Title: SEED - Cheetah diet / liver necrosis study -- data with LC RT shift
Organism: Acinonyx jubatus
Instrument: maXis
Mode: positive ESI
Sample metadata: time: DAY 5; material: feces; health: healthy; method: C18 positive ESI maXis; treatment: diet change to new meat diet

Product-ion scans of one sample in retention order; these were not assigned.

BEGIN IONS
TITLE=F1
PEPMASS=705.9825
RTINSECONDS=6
644.011 100
705.977 37
645.019 12
602.018 8
685.965 6
643.909 5
END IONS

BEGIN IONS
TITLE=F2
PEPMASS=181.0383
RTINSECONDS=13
84.960 100
88.952 11
102.968 11
143.004 9
154.987 6
105.008 6
END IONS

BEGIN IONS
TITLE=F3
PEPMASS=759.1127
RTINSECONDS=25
622.028 100
121.065 39
138.091 17
623.032 16
644.012 4
539.998 4
139.092 3
END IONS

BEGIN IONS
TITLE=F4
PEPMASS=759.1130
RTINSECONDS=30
622.028 100
121.065 39
623.032 15
138.091 13
624.037 3
540.006 3
END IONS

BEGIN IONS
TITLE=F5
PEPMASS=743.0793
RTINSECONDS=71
644.011 100
122.059 18
645.012 15
705.979 5
END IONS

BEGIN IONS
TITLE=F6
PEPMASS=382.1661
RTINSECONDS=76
184.028 100
202.039 85
220.049 28
283.096 20
156.032 9
84.960 7
203.041 6
185.032 6
138.023 5
174.044 5
301.110 3
255.101 2
END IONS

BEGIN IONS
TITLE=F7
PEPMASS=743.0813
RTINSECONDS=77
644.010 100
645.013 23
122.057 11
645.992 5
END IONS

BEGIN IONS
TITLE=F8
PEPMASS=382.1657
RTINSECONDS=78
202.039 100
184.028 95
220.050 24
283.098 15
156.033 12
84.960 8
203.041 7
138.025 6
174.044 6
185.032 5
192.055 3
301.106 3
221.055 2
END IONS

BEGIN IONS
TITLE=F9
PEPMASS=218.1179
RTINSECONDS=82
122.058 100
137.060 61
156.033 32
174.044 27
138.024 19
146.065 15
119.048 14
100.076 11
172.007 10
128.054 10
156.011 8
154.000 5
157.038 5
185.984 5
84.960 4
123.061 4
140.068 3
160.005 3
118.944 3
176.981 3
192.056 3
82.063 3
86.096 3
158.970 3
END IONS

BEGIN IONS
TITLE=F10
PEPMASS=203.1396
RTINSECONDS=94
84.959 100
118.943 14
102.969 12
156.034 10
86.097 9
100.926 6
136.952 5
END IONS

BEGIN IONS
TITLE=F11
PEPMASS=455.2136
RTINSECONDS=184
223.072 100
195.077 70
224.074 13
116.070 12
294.145 10
322.140 8
196.080 7
232.146 3
166.051 3
213.086 3
122.060 2
END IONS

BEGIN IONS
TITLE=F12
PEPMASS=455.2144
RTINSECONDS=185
223.072 100
195.077 82
116.071 15
224.074 13
196.079 9
294.144 8
322.140 6
232.144 4
166.052 4
167.082 4
161.071 3
122.060 3
179.082 3
213.087 3
133.077 2
149.070 2
END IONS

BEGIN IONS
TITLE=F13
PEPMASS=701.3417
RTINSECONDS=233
293.095 100
267.116 51
220.133 28
248.127 24
406.178 22
159.059 19
245.185 19
86.097 17
294.099 15
104.053 15
302.151 11
189.069 10
201.069 9
537.271 8
248.073 8
136.075 8
275.136 8
276.071 7
225.159 7
162.055 6
221.134 5
271.165 5
407.184 5
295.098 5
173.089 5
247.140 5
222.095 4
232.104 4
249.130 4
116.071 4
305.114 4
268.123 4
555.289 4
132.099 4
120.081 3
129.100 3
END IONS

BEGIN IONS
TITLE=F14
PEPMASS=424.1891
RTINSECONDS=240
180.101 100
124.075 16
303.168 14
181.104 10
329.212 10
120.079 8
129.104 6
147.115 4
166.078 4
110.072 4
341.123 3
159.094 3
170.065 3
138.092 3
359.133 3
304.170 3
211.118 3
199.181 2
END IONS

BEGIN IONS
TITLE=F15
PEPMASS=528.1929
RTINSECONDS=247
505.177 100
487.165 38
503.162 28
506.181 27
488.174 19
485.153 12
159.091 12
427.145 9
263.142 9
86.097 8
507.186 8
232.965 8
214.956 7
120.079 7
486.154 6
136.074 6
469.151 6
489.165 6
523.180 5
389.196 5
116.072 5
129.102 5
369.182 4
107.085 4
406.158 4
196.942 4
129.066 4
180.106 4
173.130 4
225.164 4
157.136 4
201.124 4
451.142 4
143.118 3
187.107 3
237.123 3
END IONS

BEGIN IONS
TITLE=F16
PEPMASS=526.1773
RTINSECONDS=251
503.162 100
485.151 65
504.165 25
486.155 15
387.185 10
505.162 9
405.195 8
369.175 7
487.152 6
467.142 5
196.943 4
521.172 4
423.208 4
388.188 3
351.164 2
214.952 2
END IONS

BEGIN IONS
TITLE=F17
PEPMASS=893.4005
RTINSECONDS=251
331.227 100
349.237 43
332.231 20
271.207 15
350.239 11
313.216 10
283.206 4
295.207 3
301.215 2
333.233 2
END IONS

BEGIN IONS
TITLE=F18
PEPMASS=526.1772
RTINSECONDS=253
503.161 100
485.152 60
504.164 29
486.151 18
405.196 12
505.166 10
387.184 9
136.074 8
521.168 7
467.137 6
487.148 6
369.173 5
116.070 5
86.097 5
110.072 5
375.178 5
523.177 4
423.201 4
120.079 4
147.114 4
425.139 4
388.190 4
187.142 4
226.117 4
166.088 3
115.083 3
351.169 3
487.301 3
180.105 3
407.118 3
148.003 3
443.129 3
455.143 3
214.956 3
339.163 3
383.160 3
END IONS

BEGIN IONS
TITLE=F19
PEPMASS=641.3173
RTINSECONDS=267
345.144 100
280.118 62
498.224 25
219.112 23
346.148 22
281.124 22
206.081 21
273.125 19
306.096 16
262.109 16
237.123 15
331.130 11
470.230 9
639.304 9
180.101 9
398.208 9
499.225 8
516.238 8
282.131 7
623.300 7
515.221 7
162.092 7
216.103 6
439.206 6
343.163 6
235.108 5
207.085 5
344.174 5
176.108 5
220.117 5
514.222 5
120.080 4
191.117 4
393.168 4
307.099 4
480.204 4
END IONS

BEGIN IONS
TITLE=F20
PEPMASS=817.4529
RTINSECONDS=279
355.263 100
373.272 80
356.267 37
337.251 23
374.274 17
319.242 8
409.184 8
129.102 7
229.159 7
231.172 7
407.275 7
338.255 6
389.264 6
245.154 6
199.180 6
211.143 5
411.716 5
235.167 5
227.178 5
181.094 5
END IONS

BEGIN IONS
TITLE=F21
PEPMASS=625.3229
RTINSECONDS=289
622.028 100
623.031 30
540.007 13
477.989 6
558.018 5
393.969 4
475.996 3
455.987 3
541.009 2
180.101 2
413.977 2
END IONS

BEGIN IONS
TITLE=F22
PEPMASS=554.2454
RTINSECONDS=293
554.246 100
536.236 11
537.241 4
518.228 3
551.360 3
500.220 2
484.253 2
519.231 1
538.236 1
180.103 1
533.335 1
148.003 1
552.356 1
121.102 1
502.262 1
426.207 1
520.234 1
395.262 1
206.079 1
463.238 1
502.212 1
413.275 1
END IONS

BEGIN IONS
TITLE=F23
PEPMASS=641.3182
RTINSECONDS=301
206.082 100
308.113 86
180.101 86
303.172 49
398.209 34
373.122 32
514.204 29
280.119 25
374.126 25
309.118 24
498.219 22
162.092 21
517.220 21
639.284 21
429.167 20
333.126 18
372.115 18
181.106 15
499.213 14
301.152 14
391.127 13
208.096 13
456.214 13
273.160 13
207.085 12
289.139 12
621.282 12
393.162 12
217.118 12
304.176 11
148.076 11
496.187 11
328.122 11
399.211 10
390.126 10
516.229 9
END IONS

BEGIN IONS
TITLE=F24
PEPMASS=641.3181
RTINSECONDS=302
180.102 100
308.113 83
398.209 71
303.168 46
206.081 33
429.170 26
516.235 23
399.213 22
280.120 21
208.097 20
393.167 17
498.206 16
374.127 16
217.117 16
309.119 16
301.155 14
431.182 14
304.172 13
124.076 13
517.229 12
181.105 11
148.075 10
390.122 10
639.283 10
514.207 9
499.220 9
329.149 9
373.122 9
456.217 9
273.160 9
372.112 9
293.149 8
496.199 8
262.107 8
289.136 8
394.173 7
END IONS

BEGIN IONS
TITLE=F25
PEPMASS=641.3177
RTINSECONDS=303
180.102 100
308.113 84
398.207 72
303.171 44
217.119 36
280.117 34
208.098 26
516.234 23
393.164 23
206.079 22
399.210 19
456.215 17
124.074 15
187.143 15
429.169 14
498.218 14
181.105 12
245.130 12
304.173 12
262.108 12
309.116 11
162.093 10
293.150 10
517.237 9
394.174 9
301.157 9
319.129 8
480.213 8
282.130 8
290.099 8
507.228 8
333.135 8
374.131 7
514.201 7
392.189 7
431.182 7
END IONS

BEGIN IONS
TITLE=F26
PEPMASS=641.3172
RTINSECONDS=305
180.102 100
308.114 54
303.171 54
398.208 33
206.081 32
280.117 17
304.174 14
162.092 13
373.121 12
301.155 12
516.226 11
527.196 11
290.104 11
498.200 9
639.290 9
124.077 9
309.115 9
456.209 9
545.203 9
306.096 8
429.165 8
514.200 8
399.206 7
457.214 7
639.349 6
431.181 6
319.130 6
164.072 6
208.100 6
355.261 6
374.129 6
262.105 6
638.346 6
372.117 5
391.125 5
148.076 5
END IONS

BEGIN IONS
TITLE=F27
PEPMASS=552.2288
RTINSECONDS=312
413.235 100
493.193 89
395.226 75
511.204 63
431.248 30
414.242 26
396.229 24
494.196 23
512.208 16
432.253 11
549.337 7
495.197 7
411.218 7
136.921 6
513.201 6
201.165 5
415.240 4
529.213 4
357.276 4
215.180 4
550.354 3
243.211 3
147.118 3
397.235 3
319.157 3
475.174 3
175.149 2
272.998 2
417.124 2
236.975 2
161.135 2
109.101 2
154.931 2
349.066 2
449.255 2
497.196 2
END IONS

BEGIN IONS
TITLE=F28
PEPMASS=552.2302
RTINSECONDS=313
413.237 100
395.226 86
493.193 79
511.203 56
431.247 37
396.231 27
414.240 26
494.195 20
512.206 15
495.192 10
432.254 8
411.220 8
393.209 8
357.275 7
549.334 7
509.185 6
201.165 5
319.158 5
147.115 5
107.084 5
415.240 4
529.210 4
412.222 4
109.100 4
429.226 4
491.179 3
527.194 3
549.153 3
93.068 3
417.131 3
397.267 3
243.212 3
121.101 3
301.148 3
513.210 3
399.121 2
END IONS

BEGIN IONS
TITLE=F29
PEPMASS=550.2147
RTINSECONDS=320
527.201 100
447.241 85
413.235 55
411.219 48
509.190 38
493.192 38
529.215 35
511.203 34
395.227 32
429.234 31
431.246 21
449.250 21
448.245 19
528.201 17
430.235 17
530.209 13
512.204 11
545.220 11
510.193 11
414.239 10
412.218 10
393.207 8
463.227 8
547.333 7
546.207 7
396.231 7
548.331 7
513.204 6
445.224 6
432.263 6
491.169 6
465.250 5
241.071 5
494.213 5
397.240 5
548.374 5
END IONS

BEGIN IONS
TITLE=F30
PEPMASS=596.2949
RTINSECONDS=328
596.292 100
594.279 61
299.139 19
578.277 11
544.344 9
165.094 5
576.268 4
180.099 4
579.278 4
301.151 3
303.132 3
355.266 3
465.241 3
581.274 3
501.241 3
204.089 3
545.359 3
126.023 3
163.151 3
END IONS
